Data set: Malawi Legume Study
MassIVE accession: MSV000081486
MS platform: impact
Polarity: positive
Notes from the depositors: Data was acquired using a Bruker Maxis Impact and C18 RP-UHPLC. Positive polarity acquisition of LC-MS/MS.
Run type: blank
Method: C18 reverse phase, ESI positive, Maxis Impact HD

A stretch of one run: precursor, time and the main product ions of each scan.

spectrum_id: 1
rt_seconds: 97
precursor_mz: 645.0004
m_z: [265.0905,266.9659,286.7806,292.9507,308.8641,313.2142,364.9210,386.1534,405.9680,411.1331,488.6632,524.2999,548.4910,645.0074]
h: [259,240,279,240,231,346,231,288,250,240,221,442,307,999]

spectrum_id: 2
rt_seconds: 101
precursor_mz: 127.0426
m_z: [83.9105,84.9603,102.9703,109.0268,114.0232,120.9817,127.0389]
h: [50,999,197,70,50,104,809]

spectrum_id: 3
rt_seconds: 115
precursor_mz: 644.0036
m_z: [289.9337,333.9773,364.8436,421.4937,422.1768,471.0947,499.2508,569.0533,578.9136,586.5833,602.0088,640.9487,641.0063,644.0072]
h: [27,30,29,33,34,31,33,42,34,30,27,30,102,999]

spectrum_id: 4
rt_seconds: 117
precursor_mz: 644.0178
m_z: [196.9317,267.9086,325.8663,366.9478,425.0244,486.8406,518.0210,537.0261,549.7424,602.0328,603.0276,622.0323,641.0073,644.0098]
h: [36,27,35,31,36,36,27,28,34,33,64,30,135,999]

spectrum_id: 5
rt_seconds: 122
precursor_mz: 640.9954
m_z: [143.9987,270.9230,290.9342,340.8047,352.9390,480.9009,519.0445,520.0703,530.0910,541.8344,545.1277,602.0291,605.2503,640.9899]
h: [221,248,530,265,274,221,221,310,230,212,292,310,230,999]

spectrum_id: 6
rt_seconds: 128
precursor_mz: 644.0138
m_z: [348.9119,362.8554,475.4204,512.4478,515.3417,524.5985,527.8815,549.8934,553.9197,601.0364,607.0454,640.9992,641.5043,644.0120]
h: [29,22,22,28,27,22,24,21,21,21,24,109,42,999]

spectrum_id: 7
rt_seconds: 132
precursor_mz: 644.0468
m_z: [337.9333,345.9214,366.4217,399.9960,410.4283,479.0090,491.8024,495.3738,499.2941,552.4742,607.1592,619.9637,641.0032,641.4980]
h: [342,237,228,263,237,289,254,333,307,289,298,237,999,429]

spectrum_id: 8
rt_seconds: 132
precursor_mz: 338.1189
m_z: [208.1124,251.9101,287.1048,294.0859,295.1996,303.1202,312.1434,313.8947,317.9492,321.1768,325.1412,331.2178,333.8753]
h: [567,675,486,675,783,567,810,594,459,675,999,432,432]

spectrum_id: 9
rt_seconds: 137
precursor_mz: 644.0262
m_z: [162.9995,229.9187,337.1030,363.8837,365.1989,390.9042,395.4720,416.7632,428.9023,433.1579,465.0507,641.0204,641.5084,641.8551]
h: [479,853,936,479,541,978,520,500,624,520,624,874,999,645]

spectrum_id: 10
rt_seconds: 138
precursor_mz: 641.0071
m_z: [102.9557,195.9939,288.9472,305.9922,318.9566,321.6913,325.1703,374.4608,444.1978,520.9343,578.6952,584.9193,609.0289,641.0054]
h: [432,477,432,447,492,567,388,447,432,403,432,432,492,999]

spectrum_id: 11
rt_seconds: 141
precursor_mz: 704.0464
m_z: [150.9703,152.0550,326.8796,340.2277,359.3801,474.9658,511.5844,528.2423,532.6479,540.7947,617.9949,644.0054,645.0190,658.9235]
h: [80,86,83,86,86,92,123,83,110,95,86,999,95,86]

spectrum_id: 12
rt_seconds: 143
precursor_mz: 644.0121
m_z: [232.9472,235.9605,245.9104,440.4729,459.4041,470.4082,496.0388,515.4903,528.0119,528.4073,574.9914,622.0250,640.9971,644.0104]
h: [61,109,63,71,109,76,71,61,63,68,111,104,134,999]

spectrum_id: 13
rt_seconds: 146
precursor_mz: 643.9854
m_z: [197.0757,252.8882,294.9761,329.0664,386.8979,484.5166,493.1052,512.4551,602.0179,615.9651,619.9600,622.0226,641.0117,641.4858]
h: [627,674,790,720,697,697,674,627,836,720,651,883,999,766]

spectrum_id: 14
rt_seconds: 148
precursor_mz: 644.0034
m_z: [192.0235,214.9341,259.0414,270.0959,374.3379,478.9889,479.4923,489.2516,510.4572,545.0936,572.2508,641.0049,641.5082,644.0098]
h: [43,40,37,44,38,45,43,44,51,51,47,132,97,999]

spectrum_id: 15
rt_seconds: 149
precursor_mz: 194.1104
m_z: [128.9864,129.9539,135.0450,140.9961,142.9814,151.0023,151.9516,152.9544,165.1083,170.0003,170.9317,177.9142,181.9432,188.9681]
h: [616,315,999,246,328,246,260,356,315,356,383,315,301,397]

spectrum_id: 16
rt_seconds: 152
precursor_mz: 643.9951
m_z: [210.9674,217.9653,373.9589,482.3821,506.1121,517.8073,524.9045,566.4802,570.5660,602.0441,622.9976,640.8950,640.9989,641.5070]
h: [469,373,457,469,373,361,361,457,373,758,361,445,999,722]

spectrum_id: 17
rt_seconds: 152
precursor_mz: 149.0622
m_z: [77.0388,102.9697,104.0095,105.0384,122.0186,125.0010,130.0916,131.9986,149.0606]
h: [65,65,107,120,97,88,55,140,999]

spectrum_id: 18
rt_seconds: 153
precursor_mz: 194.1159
m_z: [126.9736,135.0442,137.0551,139.0061,144.0354,155.0182,161.0301,168.0260,171.0647,172.9134,180.0899,181.0321,191.0406,194.1180]
h: [59,54,59,59,62,89,51,59,62,67,49,92,70,999]

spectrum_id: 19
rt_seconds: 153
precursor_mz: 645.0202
m_z: [230.2375,255.0515,311.9395,327.8876,337.1061,340.0310,392.8814,396.7260,398.8764,439.0072,541.0768,585.7603,604.7397,611.9136]
h: [699,624,799,699,724,999,649,999,624,749,749,749,624,649]

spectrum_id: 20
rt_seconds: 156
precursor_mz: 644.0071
m_z: [167.0684,267.1162,273.9744,329.8683,455.4915,490.9392,529.9611,564.4387,576.7057,578.8625,602.0262,603.0706,640.9955,644.0062]
h: [103,106,115,97,100,97,94,97,94,106,97,129,159,999]

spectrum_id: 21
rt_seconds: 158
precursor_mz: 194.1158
m_z: [106.0365,131.0063,135.0456,136.9276,143.9671,149.0115,152.9678,169.9756,170.9655,174.0820,189.0355,194.1158]
h: [70,70,338,51,64,80,70,102,57,105,77,999]

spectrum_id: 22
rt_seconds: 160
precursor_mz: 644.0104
m_z: [157.0607,295.2106,300.9597,443.0173,450.9909,536.1625,541.9136,552.8825,559.3873,585.0941,602.0143,641.0047,641.5176,644.0085]
h: [52,60,69,52,52,53,50,79,50,53,55,103,72,999]

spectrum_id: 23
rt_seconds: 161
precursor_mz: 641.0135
m_z: [120.0587,245.9430,250.9442,274.9304,337.2043,458.1389,498.0860,516.1565,521.8530,538.0095,545.2454,620.9593,622.0247,641.0067]
h: [428,285,318,406,472,373,373,340,318,428,351,318,571,999]

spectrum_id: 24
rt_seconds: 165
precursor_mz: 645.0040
m_z: [247.9475,272.9812,323.2105,342.8116,397.7873,444.0050,465.9472,470.4610,532.7798,569.4498,576.1311,586.5148,601.1362,645.0058]
h: [532,271,308,289,289,299,364,317,280,345,280,289,327,999]

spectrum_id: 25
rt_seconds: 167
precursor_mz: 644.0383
m_z: [190.0585,244.9321,314.2194,324.9578,363.1743,377.8715,425.9364,436.9708,481.1737,534.5169,562.0275,578.0164,584.9808,641.0059]
h: [591,856,652,571,999,734,632,530,816,530,571,551,530,795]

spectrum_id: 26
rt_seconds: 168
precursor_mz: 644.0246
m_z: [255.0767,385.7802,498.1204,513.5074,524.1397,529.4839,537.8460,546.3906,602.0250,603.0311,610.5724,622.0023,641.4996,642.0087]
h: [363,519,363,441,415,441,480,441,805,999,441,389,623,986]

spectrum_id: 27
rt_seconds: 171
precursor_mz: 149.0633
m_z: [118.0294,122.0174,123.9721,124.0126,130.0047,132.1051,137.0495,142.9911,147.0422,149.0602]
h: [118,272,105,83,70,114,145,118,88,999]

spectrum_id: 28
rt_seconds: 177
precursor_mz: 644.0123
m_z: [136.9200,328.9703,332.9281,339.8899,345.2160,353.9622,395.4048,451.8898,467.2487,486.8750,602.0094,615.9666,641.5026,644.0158]
h: [42,56,59,56,51,45,45,44,56,47,70,66,122,999]

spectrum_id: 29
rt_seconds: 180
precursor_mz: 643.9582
m_z: [258.1093,276.8455,305.8073,343.8618,400.9746,445.9213,491.5034,499.0384,502.0034,505.1729,523.0284,526.1061,602.0323,641.0011]
h: [632,673,693,652,652,795,612,754,877,856,673,693,652,999]

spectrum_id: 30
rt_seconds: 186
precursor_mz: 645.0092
m_z: [85.9610,252.8569,274.9539,391.2898,421.2234,422.3841,448.0157,546.6179,554.7269,567.3787,581.1479,589.4454,616.9252,639.0050]
h: [999,449,500,516,533,466,550,533,483,782,566,466,600,516]

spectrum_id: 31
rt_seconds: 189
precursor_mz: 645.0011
m_z: [84.0270,297.9365,331.2111,331.9159,377.8814,429.4696,452.8663,466.3907,483.0074,512.4784,522.2839,548.2402,618.9500,644.9982]
h: [518,647,647,592,573,629,721,518,610,684,573,555,536,999]

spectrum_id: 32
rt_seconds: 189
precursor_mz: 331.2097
m_z: [84.9610,95.0828,143.0029,143.9984,148.0058,149.0563,168.9807,175.0500,195.9658,204.9412,301.1089,308.9347,329.1942,331.2070]
h: [80,67,67,70,70,73,93,70,115,80,115,77,105,999]

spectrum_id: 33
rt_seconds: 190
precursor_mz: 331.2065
m_z: [80.9488,149.0524,205.0190,224.0396,229.0331,254.9351,265.9109,267.7476,267.9549,284.9702,304.9507,314.1865,329.1955,331.2084]
h: [47,128,49,45,43,49,43,76,58,47,63,52,81,999]

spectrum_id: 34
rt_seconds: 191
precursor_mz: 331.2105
m_z: [109.0993,135.1176,149.0600,152.9942,155.0040,192.9499,239.1220,269.1025,274.1461,297.1061,315.0240,318.0667,329.1930,331.2117]
h: [62,48,102,45,48,52,47,48,47,64,52,48,111,999]

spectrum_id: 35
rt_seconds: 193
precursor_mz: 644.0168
m_z: [95.0481,142.0596,248.9341,299.7002,361.0552,371.3825,430.1326,470.4852,483.4505,528.0983,536.6952,548.9752,565.3550,644.0102]
h: [80,77,90,88,90,77,90,77,88,80,77,88,88,999]

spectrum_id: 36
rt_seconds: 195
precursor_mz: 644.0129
m_z: [147.0336,176.9488,208.0769,276.2570,356.9870,413.0554,420.9287,448.0807,486.5167,510.9672,583.3694,601.9991,640.9966,644.0142]
h: [51,59,49,90,66,53,53,66,57,57,53,121,57,999]

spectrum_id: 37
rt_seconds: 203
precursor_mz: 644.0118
m_z: [213.9536,298.9365,334.9826,337.0977,385.4492,394.9457,416.8656,430.4854,478.8849,553.7633,566.9250,596.2184,641.0042,644.0122]
h: [108,89,105,89,101,95,105,114,92,111,92,127,216,999]

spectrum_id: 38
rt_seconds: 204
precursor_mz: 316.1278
m_z: [98.9864,105.0346,149.0074,149.0592,181.0235,194.9935,226.9856,232.9309,263.0831,282.9348,291.0995,292.9244,304.0350,314.2314]
h: [129,78,91,999,88,105,102,85,81,75,98,142,75,81]

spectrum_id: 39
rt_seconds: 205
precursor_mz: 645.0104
m_z: [205.8867,300.1235,326.0271,416.9764,444.8663,464.4055,543.5451,551.2769,574.4465,602.0145,641.3641,641.5040,641.7841,645.0031]
h: [449,466,616,466,516,500,466,449,433,433,765,582,449,999]

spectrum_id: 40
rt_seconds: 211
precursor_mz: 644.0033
m_z: [157.0791,358.8727,371.9588,413.1966,495.3909,504.9178,508.6180,526.5182,536.9299,576.9634,578.8804,601.9554,640.9696,644.0056]
h: [93,76,83,71,78,73,73,88,76,121,78,81,101,999]

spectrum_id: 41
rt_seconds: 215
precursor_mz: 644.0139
m_z: [267.0552,316.9232,347.1544,376.9372,434.9232,463.0214,480.0673,506.7634,511.8923,602.0228,622.0201,641.0060,641.4834,644.0142]
h: [85,79,82,79,106,128,91,79,79,94,79,149,97,999]

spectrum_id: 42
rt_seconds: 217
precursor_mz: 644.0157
m_z: [89.0533,149.0575,216.0225,301.8412,337.1960,491.4559,505.9436,514.9108,552.0785,584.8264,606.1775,622.0237,641.0105,644.0109]
h: [86,119,104,89,98,92,92,104,95,101,98,95,183,999]

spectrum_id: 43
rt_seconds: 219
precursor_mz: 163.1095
m_z: [95.0461,98.0148,125.0624,137.0553,140.0224,140.0424,140.0662,141.0545,141.8451,145.0651,148.9274,149.0721,152.9827,159.9651]
h: [418,472,309,636,527,999,854,708,309,454,490,418,291,436]

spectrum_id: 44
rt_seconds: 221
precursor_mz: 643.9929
m_z: [83.0211,251.9821,306.8759,307.9614,363.0680,403.3237,468.5421,516.9868,542.0751,561.0030,581.9834,602.0636,621.0405,640.9890]
h: [793,853,735,853,853,853,793,823,793,999,853,970,823,970]

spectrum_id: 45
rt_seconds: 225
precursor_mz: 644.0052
m_z: [225.0418,275.8559,331.9513,334.9848,400.3585,502.1575,559.8788,561.5033,580.7758,595.8679,625.8671,632.3281,640.9636,644.0078]
h: [57,74,55,57,51,53,79,57,62,91,72,53,74,999]

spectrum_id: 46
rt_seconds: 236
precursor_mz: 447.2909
m_z: [129.1039,160.0092,230.8616,250.9442,271.1112,349.3563,349.7184,351.9450,363.1887,389.2643,393.0458,427.0290,445.5136,447.2940]
h: [63,55,78,73,73,78,78,106,86,71,103,86,76,999]

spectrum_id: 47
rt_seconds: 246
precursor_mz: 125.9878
m_z: [84.9601,97.9901,100.0289,102.9699,112.9251,121.9831]
h: [999,55,70,163,45,53]

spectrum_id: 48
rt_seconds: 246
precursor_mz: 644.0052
m_z: [86.0973,132.1029,135.0052,161.0946,255.9441,268.9923,273.0381,314.0265,334.8687,371.9607,433.1235,504.9456,542.2989,644.0082]
h: [74,79,118,103,74,74,86,69,74,79,106,106,88,999]

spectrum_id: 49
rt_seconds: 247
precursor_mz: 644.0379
m_z: [120.0826,236.1449,302.9922,305.0390,307.8971,317.9737,333.8242,345.2078,384.7871,462.0214,470.0336,595.0075,602.0355,640.9991]
h: [573,555,573,629,684,833,536,666,518,999,666,536,610,981]

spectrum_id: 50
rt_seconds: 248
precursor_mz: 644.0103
m_z: [97.0330,116.0697,233.7898,302.9256,336.9731,474.7889,498.4386,505.0381,518.9348,543.3997,641.0048,641.5025,642.1011,644.0183]
h: [96,88,105,93,91,85,79,79,110,82,153,93,79,999]

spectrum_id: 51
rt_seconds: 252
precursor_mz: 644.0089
m_z: [215.0349,280.0860,334.1024,353.0042,411.3485,429.0033,461.4946,517.5950,552.9041,574.4799,575.9389,577.0215,641.0043,644.0151]
h: [112,109,103,93,106,103,106,90,106,118,87,128,96,999]

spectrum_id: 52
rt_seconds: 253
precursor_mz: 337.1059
m_z: [157.0745,195.0938,214.8768,232.9619,250.9117,251.0312,274.9759,281.0670,282.0834,287.1145,298.0467,303.7983,303.9265,337.1044]
h: [25,29,28,36,26,29,32,29,47,30,37,30,43,999]

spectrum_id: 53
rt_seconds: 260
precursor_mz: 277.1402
m_z: [74.9265,110.9742,147.9536,183.0299,185.1586,229.9983,235.0887,246.0329,252.9025,258.1518,265.0284,270.9586,271.0818,277.1415]
h: [62,78,68,81,102,217,65,105,71,71,96,74,102,999]

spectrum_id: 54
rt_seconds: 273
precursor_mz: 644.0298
m_z: [86.0956,133.0834,188.9190,206.9502,311.9101,346.9889,425.8658,525.2750,538.0580,547.5688,585.0308,602.0098,617.9901,622.0014]
h: [744,638,595,553,616,574,702,638,744,680,680,999,638,616]

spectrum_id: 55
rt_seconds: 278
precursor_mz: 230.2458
m_z: [74.9317,143.0193,160.9213,174.0878,174.1438,175.1116,186.0749,190.1095,196.9817,197.0210,206.0968,207.9770,212.2278,230.2462]
h: [75,62,82,75,79,86,103,79,106,103,92,103,110,999]

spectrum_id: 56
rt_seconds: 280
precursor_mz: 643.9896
m_z: [144.0782,159.0222,237.1179,259.0346,291.9128,347.7708,406.9265,495.3438,510.5411,570.5097,572.0552,599.9908,603.2153,615.3109]
h: [607,744,783,999,685,646,862,685,724,666,627,607,666,627]

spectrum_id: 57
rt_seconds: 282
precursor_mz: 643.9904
m_z: [201.0149,217.0139,261.8956,290.9387,310.0415,332.8256,337.0960,339.2400,373.0915,511.2725,543.7045,548.5937,569.6860,618.9203]
h: [631,789,605,631,684,841,736,868,631,631,999,657,868,631]

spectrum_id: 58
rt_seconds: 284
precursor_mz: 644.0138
m_z: [177.1137,233.1047,283.8304,296.8361,474.9473,493.8820,501.0751,555.0022,566.0886,574.4086,574.4653,595.0116,598.8754,644.0076]
h: [110,88,88,104,95,98,98,135,154,101,126,91,107,999]

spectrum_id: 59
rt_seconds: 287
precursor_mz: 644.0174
m_z: [136.0648,289.0114,321.2303,345.2435,423.7828,478.9523,493.0266,570.9223,573.0286,599.9842,603.2264,611.0503,622.0330,641.0098]
h: [819,739,839,739,620,599,999,599,899,620,639,659,999,859]

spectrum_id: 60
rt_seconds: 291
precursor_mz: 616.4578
m_z: [212.9127,243.9424,244.9227,245.9410,246.9194,247.9308,269.9341,285.9503,289.9371,290.9286,331.9575,393.9633,540.0063,558.0150]
h: [341,317,313,616,602,515,359,380,418,331,560,341,999,351]

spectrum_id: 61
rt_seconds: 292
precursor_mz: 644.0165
m_z: [120.0837,228.1320,231.9918,244.2378,266.2829,295.9843,388.8952,502.1115,551.6171,558.8782,602.0271,605.8355,641.4988,644.0074]
h: [97,97,100,118,104,97,90,131,114,93,104,104,104,999]

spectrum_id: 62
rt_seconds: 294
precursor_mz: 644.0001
m_z: [140.0669,163.2029,286.0250,320.0449,379.2429,391.1163,413.1697,432.2367,485.0342,516.0063,518.8885,530.9534,619.0312,644.0063]
h: [78,117,65,117,83,81,73,70,78,78,68,65,78,999]

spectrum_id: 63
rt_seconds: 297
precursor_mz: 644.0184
m_z: [186.0143,203.1073,305.0570,316.9004,335.2230,368.3628,369.2647,373.0163,413.9262,476.3158,498.9493,504.9300,641.3428,644.0155]
h: [90,86,79,86,100,76,138,110,117,79,107,79,96,999]

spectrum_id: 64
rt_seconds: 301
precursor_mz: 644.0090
m_z: [232.9931,272.8205,316.8708,379.0135,385.0267,467.4473,470.1935,475.0791,495.9898,508.5710,550.7870,578.0511,579.1017,644.0087]
h: [110,96,103,138,90,90,93,90,96,121,90,110,93,999]

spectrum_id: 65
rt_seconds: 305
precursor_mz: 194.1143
m_z: [123.0458,135.0434,136.0477,152.9332,165.0629,167.0685,169.9896,176.0806,177.0071,188.9675,194.1171]
h: [66,256,86,100,76,66,69,124,100,111,999]

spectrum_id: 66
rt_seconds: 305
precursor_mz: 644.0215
m_z: [172.8984,206.0535,250.9016,297.1349,319.0245,331.1690,394.9941,402.8709,431.1914,483.2081,525.9662,589.9376,601.0137,644.0120]
h: [102,68,86,70,78,76,86,73,81,70,70,81,76,999]

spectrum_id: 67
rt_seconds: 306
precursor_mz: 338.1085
m_z: [85.0722,99.9854,117.0986,181.0103,183.0850,192.0796,211.0165,217.9549,220.9235,238.9617,260.9203,283.6916,297.9624,338.1045]
h: [232,250,428,250,250,268,250,223,277,259,205,187,294,999]

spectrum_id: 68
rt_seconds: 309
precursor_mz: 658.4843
m_z: [115.0811,117.0915,120.0285,175.1318,176.1367,233.1754,234.1802,349.2481,407.3029,425.3046,466.3805,508.0913,579.4384,590.2435]
h: [115,999,85,779,139,464,140,108,77,81,67,73,96,89]

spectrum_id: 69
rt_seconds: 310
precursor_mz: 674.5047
m_z: [130.9973,149.0680,172.0326,175.1352,215.0220,326.9779,328.9963,447.3142,455.0054,600.5300,613.0347,656.4067,661.3731,674.5059]
h: [198,206,214,252,206,198,259,290,275,236,236,214,267,999]

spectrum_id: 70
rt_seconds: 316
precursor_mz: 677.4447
m_z: [155.0419,191.0602,237.1136,254.1579,337.1022,370.9119,388.0137,393.0686,499.9218,501.0608,632.5038,633.8836,656.5148,677.4457]
h: [65,62,70,67,135,70,62,83,80,78,70,72,72,999]

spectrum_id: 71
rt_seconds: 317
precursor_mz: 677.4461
m_z: [85.0317,160.9938,165.0895,208.0081,254.1432,347.4251,351.0120,375.2256,536.5226,561.2820,603.4171,606.8756,621.3388,677.4475]
h: [79,79,98,71,88,88,86,79,69,69,74,69,81,999]

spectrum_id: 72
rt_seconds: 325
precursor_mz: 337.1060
m_z: [125.0822,137.9722,186.9330,199.0748,205.0991,212.9147,226.0622,257.1267,274.8889,296.9352,300.0306,313.2012,331.2201,337.1043]
h: [33,32,28,29,30,45,36,29,28,28,30,39,28,999]

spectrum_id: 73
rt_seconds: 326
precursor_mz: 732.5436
m_z: [183.0559,184.0703,233.1691,327.7583,388.2538,408.3060,556.9034,576.0071,579.9480,628.0463,635.7104,660.9742,672.3610,732.5396]
h: [329,355,235,181,188,188,215,188,181,215,248,268,228,999]

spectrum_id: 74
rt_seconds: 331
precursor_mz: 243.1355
m_z: [112.9883,123.9211,161.9682,170.9741,180.9715,190.0664,198.0030,202.1403,224.9365,230.1389,243.1343]
h: [57,66,77,71,44,107,44,66,52,57,999]

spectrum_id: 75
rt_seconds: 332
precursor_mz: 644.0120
m_z: [89.0636,264.2574,303.1116,311.0688,327.1668,339.2170,356.8690,508.5795,523.3124,553.0179,562.0197,603.1568,623.0367,644.0078]
h: [122,89,96,112,96,79,79,82,178,162,79,79,79,999]

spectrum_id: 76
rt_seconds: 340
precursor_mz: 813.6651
m_z: [91.0393,125.0008,176.9500,183.9375,184.0434,184.0731,322.0647,441.6545,451.1720,507.7523,577.0309,728.9400,770.9594,801.8849]
h: [92,102,121,134,88,999,85,124,121,108,79,79,85,108]

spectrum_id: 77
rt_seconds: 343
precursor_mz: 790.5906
m_z: [175.1344,184.0734,202.9117,392.8205,395.1971,464.0469,551.3571,561.3301,573.4190,583.4622,737.1546,773.5749,787.6667,790.5903]
h: [485,999,257,317,277,326,326,267,277,287,277,287,406,435]

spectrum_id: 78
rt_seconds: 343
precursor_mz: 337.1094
m_z: [177.0607,182.0870,196.9587,201.0322,241.0507,243.9836,250.9378,296.9569,308.9029,314.1350,315.3324,331.2148,332.2073,335.2353]
h: [390,343,593,515,515,609,500,390,515,546,406,999,343,343]

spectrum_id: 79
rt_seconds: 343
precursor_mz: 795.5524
m_z: [175.1349,241.9648,261.2161,289.9155,303.1846,351.2403,438.1352,661.0777,699.9910,716.0192,738.3195,746.0585,770.0522,795.5427]
h: [41,42,37,29,29,34,31,31,33,34,43,36,31,999]

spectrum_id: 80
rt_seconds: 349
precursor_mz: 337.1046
m_z: [95.0625,157.1242,223.0925,227.0362,239.2371,250.9387,253.9454,255.0223,258.9312,268.9884,306.1302,331.2029,335.1352,337.1072]
h: [25,30,44,29,41,35,23,34,35,27,34,31,30,999]

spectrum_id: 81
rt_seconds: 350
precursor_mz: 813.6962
m_z: [125.0001,141.1004,149.0232,180.0769,181.1002,184.0737,340.3159,419.2331,461.0814,552.5288,640.6309,760.5292,765.5657,813.6882]
h: [80,70,67,88,83,999,65,73,83,83,70,73,70,309]

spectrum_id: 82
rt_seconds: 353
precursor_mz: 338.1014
m_z: [110.9714,154.1878,154.9443,174.2240,197.0093,266.9909,268.8674,290.9565,299.1562,314.9973,319.0286,326.9940,329.0500,331.2173]
h: [320,479,306,546,280,506,360,306,346,333,346,426,999,386]

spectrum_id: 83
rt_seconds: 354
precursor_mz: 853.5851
m_z: [87.1018,184.0755,190.9474,230.1119,288.7896,335.0881,375.0219,621.1624,656.6997,693.5795,744.2684,811.6947,851.4265,853.5920]
h: [92,222,92,109,95,92,99,116,89,143,116,116,126,999]

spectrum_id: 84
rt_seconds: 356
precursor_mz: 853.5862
m_z: [100.9479,159.0597,184.0727,185.0753,337.1092,421.0012,469.2833,483.3111,510.0329,515.1008,768.4564,774.3582,788.0638,853.5874]
h: [23,27,70,25,23,26,24,26,30,30,32,25,34,999]

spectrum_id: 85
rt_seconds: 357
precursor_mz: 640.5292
m_z: [99.9859,154.9326,199.0748,224.1228,230.9148,242.2875,253.9370,299.1623,399.2470,400.2472,423.1972,498.3968,576.7825,619.4680]
h: [72,82,167,91,95,274,76,98,999,261,76,123,82,79]

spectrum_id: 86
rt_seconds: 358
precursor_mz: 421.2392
m_z: [77.8761,97.9943,110.0674,146.9821,167.0301,185.0668,221.0575,231.0104,231.0659,320.2097,321.1416,342.8873,347.0746,406.2005]
h: [382,213,224,999,281,326,539,224,213,247,415,213,281,359]

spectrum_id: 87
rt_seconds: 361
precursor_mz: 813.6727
m_z: [150.8990,184.0736,185.0776,360.9958,552.5417]
h: [41,999,67,56,168]

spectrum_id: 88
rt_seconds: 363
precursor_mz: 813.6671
m_z: [86.0977,184.0743,264.2578,275.1190,341.6946,436.9136,492.8604,506.8044,536.8773,551.1162,552.5303,553.5427,554.5237,811.6622]
h: [54,999,54,94,51,61,51,58,54,58,54,70,78,54]

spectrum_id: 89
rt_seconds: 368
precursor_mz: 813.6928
m_z: [125.0021,184.0731,185.0792,251.1882,347.7727,445.3275,467.2901,528.2074,540.9379,544.8896,552.5333,579.8115,712.9086,813.6891]
h: [54,999,125,61,57,65,71,57,59,61,71,54,57,299]

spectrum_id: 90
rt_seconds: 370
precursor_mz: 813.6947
m_z: [125.0015,167.0672,184.0467,184.0733,185.0770,199.1892,306.8885,321.0592,390.0598,421.2383,755.6337,777.0990,797.6913,813.6855]
h: [107,105,80,999,76,66,71,83,88,66,68,68,90,390]

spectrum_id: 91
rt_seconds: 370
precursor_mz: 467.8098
m_z: [155.0065,155.9532,165.0058,194.0643,227.1190,242.2916,271.1452,324.3683,354.8647,414.1818,427.5032,440.1943,442.4360,467.8098]
h: [300,433,344,289,344,367,333,322,355,344,344,333,389,999]
